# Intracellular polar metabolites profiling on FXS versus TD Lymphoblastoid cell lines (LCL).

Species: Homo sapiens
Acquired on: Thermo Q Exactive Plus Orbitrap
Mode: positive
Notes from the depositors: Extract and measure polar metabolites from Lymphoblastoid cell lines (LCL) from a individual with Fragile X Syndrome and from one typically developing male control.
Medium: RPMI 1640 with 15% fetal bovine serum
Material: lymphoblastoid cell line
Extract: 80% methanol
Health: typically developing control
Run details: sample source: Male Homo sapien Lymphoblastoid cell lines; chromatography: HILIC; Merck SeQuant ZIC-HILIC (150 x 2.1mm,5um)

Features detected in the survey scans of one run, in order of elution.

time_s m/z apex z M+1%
754 84.081 2.2e5 - -
754 276.071 6.1e4 - -
754 442.023 5.4e4 - -
754 286.056 4.9e4 - -
754 388.190 4.2e4 - -
754 177.127 3.5e4 - -
754 282.243 3.3e4 - -
754 621.319 3.0e4 - -
754 438.379 2.5e4 - -
754 182.154 2.2e4 - -
755 360.033 1.3e5 - -
755 498.172 7.5e4 - -
755 665.129 7.4e4 - -
755 555.147 6.8e4 - -
755 464.019 5.1e4 - -
755 407.055 4.2e4 - -
755 212.128 2.9e4 - -
755 212.055 2.8e4 - -
755 91.030 2.7e4 - -
755 258.110 2.6e4 - -
755 205.086 2.5e4 - -
757 304.066 1.9e5 - -
757 366.041 1.2e5 - -
757 385.073 6.6e4 - -
757 250.051 6.4e4 - -
757 131.090 3.5e4 - -
757 254.175 2.9e4 - -
757 171.157 2.7e4 - -
757 75.094 2.6e4 - -
758 104.071 4.2e5 - -
758 709.647 4.3e4 - -
758 133.086 3.2e4 - -
758 186.222 2.9e4 - -
758 340.268 2.5e4 - -
758 429.279 2.4e4 - -
760 105.034 3.3e4 - -
760 204.123 2.8e4 - -
760 110.097 2.7e4 - -
760 377.229 2.6e4 - -
760 223.169 2.5e4 - -
